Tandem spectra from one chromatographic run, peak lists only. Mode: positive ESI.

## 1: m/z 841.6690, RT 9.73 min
115.0750 <11> | 115.1108 <16>
117.0904 <21> | 159.1433 <8>
173.1535 <31> | 175.1334 <21>
227.1987 <15> | 232.2034 <12>
233.1759 <16> | 295.2749 <11>
296.9377 <9> | 305.2483 <8>
311.2276 <11> | 331.2121 <8>
365.1355 <11> | 386.2560 <8>
407.2993 <13> | 603.4510 <8>
680.6086 <9> | 761.8588 <8>
833.5950 <14> | 838.6368 <44>
838.7104 <8> | 839.1345 <100>
839.3269 <8> | 839.6376 <51>
839.9674 <9> | 840.1400 <21>

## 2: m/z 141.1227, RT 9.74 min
98.0696 <9> | 99.0745 <6>
112.0881 <100> | 113.0900 <9>
114.9581 <9> | 121.0437 <7>

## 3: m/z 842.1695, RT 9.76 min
117.0887 <15> | 135.0087 <11>
173.1518 <34> | 175.1309 <23>
227.1995 <26> | 231.1959 <21>
233.1801 <20> | 255.1643 <11>
255.2337 <11> | 289.2377 <13>
305.2348 <11> | 329.2399 <11>
347.2802 <11> | 395.3711 <11>
407.2952 <11> | 429.2750 <13>
617.4212 <11> | 641.4679 <11>
770.9894 <13> | 784.4980 <11>
830.0890 <14> | 838.6349 <66>
839.0492 <12> | 839.1359 <100>
839.4328 <11> | 839.6416 <83>
840.1353 <36> | 840.6255 <27>

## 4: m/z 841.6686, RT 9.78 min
115.1113 <14> | 116.1185 <8>
117.0909 <10> | 141.0889 <7>
141.1172 <8> | 173.1525 <26>
175.1382 <13> | 203.1508 <8>
221.1379 <7> | 231.1978 <9>
233.1738 <16> | 255.2276 <14>
289.2387 <8> | 291.2182 <9>
299.2549 <7> | 487.3391 <8>
503.3533 <7> | 531.2809 <7>
663.5486 <7> | 669.4514 <7>
683.6519 <8> | 816.0885 <8>
831.6391 <7> | 838.6329 <100>
839.1395 <69> | 839.6400 <76>
840.0427 <7> | 840.1353 <66>

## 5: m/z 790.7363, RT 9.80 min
109.0979 <10> | 226.9468 <14>
242.9283 <10> | 250.8977 <9>
269.2478 <15> | 309.2784 <100>
310.2787 <41> | 311.2653 <10>
329.2071 <9> | 339.9898 <9>
354.8381 <10> | 355.9663 <9>
381.1155 <12> | 392.2892 <10>
400.2960 <10> | 401.2313 <9>
453.3352 <11> | 625.4646 <11>
634.8926 <11> | 698.8630 <10>
707.4565 <10> | 744.7141 <10>
779.7765 <10> | 782.4826 <10>
787.5609 <11> | 788.5763 <15>
788.6780 <20> | 789.1093 <10>

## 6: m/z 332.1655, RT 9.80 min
105.0336 <37> | 107.9649 <5>
149.0596 <100> | 150.0611 <24>
151.0914 <6> | 175.0001 <5>
197.9778 <6> | 215.1739 <5>
263.0591 <5> | 295.1999 <5>
312.2282 <6> | 316.1364 <5>
330.1854 <5>

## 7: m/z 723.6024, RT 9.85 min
115.1110 <100> | 117.0909 <28>
157.1319 <20> | 173.1531 <92>
175.1360 <28> | 283.2635 <60>
284.2640 <40> | 285.2703 <27>
379.9229 <19> | 381.1117 <74>
382.1168 <46> | 504.3480 <21>
655.5173 <19> | 704.5990 <20>
714.0287 <65> | 714.5486 <34>
717.0308 <31> | 720.6311 <43>
721.3080 <19> | 721.4861 <24>
721.5712 <23> | 721.6401 <43>

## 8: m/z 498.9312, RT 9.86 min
155.1280 <11> | 158.9631 <19>
166.0874 <8> | 179.1432 <7>
182.0889 <10> | 203.0673 <7>
226.9521 <100> | 227.9479 <11>
235.8076 <7> | 243.9423 <10>
265.1757 <7> | 276.9195 <7>
280.8940 <16> | 283.1778 <13>
294.9400 <7> | 298.1761 <8>
337.1038 <9> | 338.2400 <7>
361.8795 <7> | 362.9280 <22>
365.1382 <48> | 366.1402 <7>
451.3621 <9> | 479.3907 <21>
484.3399 <7> | 496.3790 <8>
496.5779 <11> | 497.2451 <8>

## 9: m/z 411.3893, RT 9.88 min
95.0863 <58> | 105.0710 <67>
107.0847 <53> | 107.9644 <50>
109.0938 <56> | 141.1173 <58>
145.0627 <67> | 145.1035 <61>
147.0812 <64> | 150.1375 <67>
163.1513 <78> | 177.1609 <58>
275.2733 <100> | 275.8948 <64>
330.3337 <69> | 375.2466 <56>

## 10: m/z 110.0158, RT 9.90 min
89.0089 <60> | 90.0048 <45>
91.0092 <91> | 92.0058 <45>
98.9637 <92> | 99.0112 <43>
100.0124 <100> | 101.0134 <51>
110.0136 <36>

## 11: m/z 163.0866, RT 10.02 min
101.9562 <10> | 102.9596 <11>
105.0401 <85> | 105.0726 <8>
106.0440 <6> | 109.0677 <8>
113.9722 <8> | 116.9752 <13>
118.9456 <9> | 119.9451 <9>
119.9853 <8> | 120.0758 <9>
120.9926 <11> | 122.0227 <8>
127.8943 <8> | 129.9804 <8>
139.9668 <10> | 139.9929 <7>
141.0604 <8> | 145.0315 <10>
146.9654 <8> | 147.0209 <8>
148.9898 <8> | 149.9863 <10>
151.0036 <9> | 153.9547 <8>
159.9701 <8> | 163.0863 <100>

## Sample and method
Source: Homo sapiens
Instrument: maXis
Material: skin swab
Dataset: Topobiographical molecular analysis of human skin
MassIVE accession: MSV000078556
